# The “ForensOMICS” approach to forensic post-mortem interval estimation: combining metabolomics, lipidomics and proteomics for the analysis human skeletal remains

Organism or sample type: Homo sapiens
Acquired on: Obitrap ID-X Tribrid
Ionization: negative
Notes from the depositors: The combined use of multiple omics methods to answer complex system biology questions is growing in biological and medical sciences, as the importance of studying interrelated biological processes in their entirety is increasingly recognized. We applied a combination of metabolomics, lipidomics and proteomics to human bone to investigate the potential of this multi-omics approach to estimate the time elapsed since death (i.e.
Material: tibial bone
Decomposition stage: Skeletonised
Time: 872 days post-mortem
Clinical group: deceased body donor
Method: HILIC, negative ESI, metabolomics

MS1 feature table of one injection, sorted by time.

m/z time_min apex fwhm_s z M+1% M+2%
484.328 8.51 6.9e4 31 - - -
412.121 8.51 6.8e4 26 - - -
767.579 8.51 5.1e4 21 - - -
757.557 8.51 4.7e4 7 1 48 -
727.387 8.51 4.5e4 11 - - -
674.394 8.51 4.2e4 39 - - -
520.908 8.52 1.2e5 38 - - -
650.866 8.53 8.8e4 36 - - -
510.879 8.53 6.7e4 34 - - -
572.850 8.53 6.2e4 37 - - -
733.551 8.54 2.0e5 6 1 54 40
1034.732 8.54 1.3e5 5 1 57 -
760.572 8.54 8.7e4 12 1 59 -
1002.706 8.55 9.9e4 5 1 58 25
584.515 8.55 7.4e4 5 1 56 44
708.524 8.55 4.6e4 7 1 47 -
656.883 8.55 4.1e4 32 - - -
594.545 8.56 2.3e5 5 1 43 7
644.848 8.56 7.8e4 35 - - -
674.462 8.57 2.2e5 5 1 43 13
514.891 8.57 2.1e5 60 - - -
1008.716 8.57 8.1e4 4 1 52 -
832.659 8.57 7.5e4 5 - - -
741.565 8.57 7.4e4 8 1 50 -
877.740 8.57 5.6e4 13 - - -
746.591 8.57 4.8e4 12 - - -
618.351 8.57 4.2e4 41 - - -
790.595 8.58 5.2e4 5 - - -
718.853 8.58 5.1e4 27 - - -
577.518 8.58 4.2e4 6 1 56 -
649.550 8.59 2.9e5 6 1 43 11
800.623 8.59 2.0e5 5 1 53 13
1166.051 8.59 1.8e5 4 1 73 58
704.545 8.59 1.2e5 10 1 47 -
564.532 8.59 9.3e4 5 1 35 -
623.517 8.59 8.4e4 4 - - -
776.605 8.59 6.2e4 6 1 60 -
624.521 8.59 5.6e4 2 - - -
740.497 8.59 4.7e4 4 - - -
666.558 8.59 4.2e4 4 - - -
676.517 8.59 8.5e4 5 1 52 -
976.690 8.59 6.8e4 5 1 77 -
1176.080 8.59 6.6e4 4 1 72 -
746.514 8.59 4.3e4 6 - - -
718.564 8.59 3.8e4 6 - - -
644.460 8.60 1.2e5 6 1 40 108
722.522 8.60 5.2e4 4 1 48 -
654.567 8.60 3.9e4 4 - - -
879.706 8.60 3.9e4 7 - - -
892.729 8.61 5.5e4 13 - - -
852.654 8.62 1.0e5 6 1 41 -
875.682 8.63 1.8e5 6 1 55 -
811.567 8.63 9.1e4 12 1 58 -
598.539 8.63 5.2e4 5 1 45 -
857.671 8.64 1.7e5 8 1 52 18
826.639 8.64 1.4e5 5 1 53 -
733.438 8.64 5.6e4 48 - - -
622.539 8.64 5.4e4 5 - - -
911.644 8.65 1.9e5 5 1 57 -
849.666 8.66 5.2e4 7 1 58 -
652.542 8.67 2.2e5 7 - - -
1178.774 8.67 1.4e5 4 1 55 30
750.532 8.67 1.3e5 5 1 59 21
979.629 8.67 7.0e4 5 1 61 -
700.410 8.67 4.7e4 28 - - -
675.565 8.67 4.4e4 4 1 53 -
803.674 8.68 1.7e5 8 1 61 -
776.548 8.68 4.2e4 11 1 56 -
861.750 8.69 5.3e4 7 1 54 -
712.836 8.69 5.1e4 30 - - -
831.697 8.70 1.6e5 20 1 25 -
897.676 8.70 1.2e5 18 1 55 -
668.464 8.70 9.8e4 4 1 41 -
695.482 8.70 7.9e4 5 1 59 -
885.627 8.71 1.8e5 5 1 51 16
421.278 8.71 4.0e4 101 - - -
679.561 8.72 1.7e5 11 1 48 -
1152.758 8.72 1.6e5 5 1 62 25
953.615 8.72 6.6e4 4 - - -
965.663 8.72 4.0e4 6 1 68 -
678.557 8.73 1.9e5 8 - - -
705.576 8.73 1.0e5 9 1 55 -
673.392 8.73 7.2e4 19 - - -
875.608 8.73 3.9e4 18 - - -
436.875 8.75 7.8e4 32 - - -
772.374 8.75 5.6e4 8 - - -
869.673 8.75 4.4e4 8 1 58 -
751.407 8.76 6.0e4 36 - - -
799.426 8.76 5.0e4 3 - - -
441.279 8.76 4.1e4 26 - - -
608.320 8.76 4.0e4 12 - - -
659.521 8.76 3.9e4 5 - - -
723.590 8.77 5.6e4 10 1 60 -
832.450 8.77 4.5e4 19 - - -
869.630 8.77 4.2e4 23 - - -
792.607 8.77 4.1e4 18 1 47 -
637.538 8.78 8.3e4 5 1 47 -
411.268 8.78 4.0e4 19 - - -
992.682 8.79 4.0e4 8 - - -
891.679 8.80 5.4e4 9 - - -
498.914 8.80 4.5e4 35 - - -
633.505 8.80 4.4e4 4 - - -
611.523 8.81 1.7e5 6 1 38 -
442.892 8.81 7.5e4 33 - - -
923.692 8.82 2.1e5 17 1 68 22
991.678 8.82 8.4e4 5 - - -
920.596 8.82 4.5e4 10 1 69 -
913.659 8.82 3.9e4 14 - - -
708.612 8.83 2.3e5 6 1 53 13
698.583 8.83 1.7e5 5 1 59 40
624.555 8.83 1.5e5 5 1 51 -
614.526 8.83 1.1e5 4 1 37 27
763.457 8.83 6.9e4 18 - - -
681.578 8.83 6.6e4 10 - - -
654.556 8.83 5.6e4 4 1 48 37
892.683 8.83 3.8e4 7 - - -
680.543 8.84 1.0e5 4 1 36 -
725.603 8.84 8.1e4 7 1 42 -
726.532 8.85 1.2e5 5 1 45 17
743.580 8.86 2.8e5 6 1 57 -
872.679 8.86 1.0e5 5 1 38 -
374.905 8.86 7.0e4 61 - - -
733.551 8.86 6.5e4 5 1 52 -
682.596 8.87 2.1e5 5 1 42 12
672.568 8.87 1.1e5 6 - - -
674.567 8.87 4.8e4 6 - - -
1006.693 8.88 2.4e5 5 1 62 50
609.555 8.88 1.4e5 5 1 50 -
970.714 8.88 7.5e4 4 1 59 45
1074.679 8.88 6.6e4 4 1 66 49
840.654 8.88 4.4e4 11 1 46 -
1152.695 8.89 1.4e5 5 1 63 23
681.506 8.89 7.3e4 31 - - -
599.526 8.89 5.7e4 5 - - -
1146.679 8.89 5.4e4 4 1 57 -
673.571 8.90 7.0e4 5 - - -
626.545 8.90 5.4e4 3 - - -
846.667 8.91 1.0e5 5 1 54 25
576.861 8.91 9.7e4 58 - - -
822.610 8.91 8.6e4 24 - - -
877.551 8.91 5.7e4 22 1 80 -
508.874 8.92 1.0e5 59 - - -
944.700 8.92 8.5e4 5 - - -
1120.663 8.92 4.8e4 5 - - -
980.677 8.93 2.4e5 5 1 48 47
891.726 8.93 1.5e5 6 1 51 18
1126.679 8.93 1.2e5 5 1 70 28
780.564 8.93 8.6e4 37 1 66 -
1194.666 8.93 6.1e4 3 1 45 -
814.638 8.93 5.7e4 6 1 47 -
919.597 8.93 5.2e4 30 - - -
395.264 8.93 4.6e4 21 - - -
1048.664 8.94 4.7e4 5 1 75 -
945.702 8.95 4.4e4 5 - - -
641.545 8.96 1.7e5 5 1 44 -
1191.590 8.99 6.2e4 6 1 75 -
1039.639 8.99 5.7e4 6 1 75 -
931.615 8.99 4.8e4 11 1 75 -
684.423 9.00 2.0e5 87 - - -
1055.616 9.00 1.7e5 6 1 71 25
1129.620 9.00 1.3e5 5 1 54 21
1123.603 9.00 1.1e5 6 1 70 28
874.662 9.00 1.0e5 5 1 55 -
983.616 9.00 9.8e4 6 1 69 56
666.558 9.00 7.8e4 7 - - -
1119.592 9.00 5.5e4 4 1 48 -
1197.608 9.00 5.1e4 5 1 55 -
693.576 9.00 4.1e4 6 - - -
1061.633 9.01 2.8e5 5 1 47 17
676.586 9.01 2.6e5 6 1 56 12
797.647 9.01 2.2e5 5 1 50 21
915.630 9.01 2.2e5 6 1 52 45
972.656 9.01 1.2e5 6 - - -
602.526 9.01 9.5e4 5 - - -
909.637 9.01 9.3e4 5 1 46 -
971.650 9.01 8.8e4 6 - - -
1051.604 9.01 7.9e4 5 1 51 45
942.646 9.01 6.8e4 5 1 65 -
638.570 9.01 6.7e4 10 1 40 -
511.174 9.01 6.6e4 63 - - -
864.817 9.01 4.7e4 5 - - -
604.524 9.01 4.7e4 3 - - -
761.570 9.02 1.3e5 5 1 56 -
870.664 9.02 6.5e4 5 1 40 -
843.705 9.03 5.8e4 18 1 59 -
961.613 9.04 2.4e5 6 1 63 17
1035.617 9.04 2.3e5 6 - - -
650.570 9.04 2.0e5 5 1 54 10
732.438 9.04 1.4e5 76 - - -
733.551 9.04 1.1e5 7 - - -
891.614 9.04 7.6e4 6 1 47 -
421.297 9.04 6.4e4 25 - - -
1165.574 9.04 6.2e4 6 1 61 -
1098.591 9.04 5.7e4 6 1 36 -
1171.593 9.04 5.4e4 7 - - -
765.622 9.04 4.9e4 5 1 39 -
1014.626 9.04 4.1e4 3 - - -
884.691 9.04 3.8e4 7 - - -
771.631 9.05 2.1e5 5 1 40 12
945.637 9.05 8.9e4 6 1 53 -
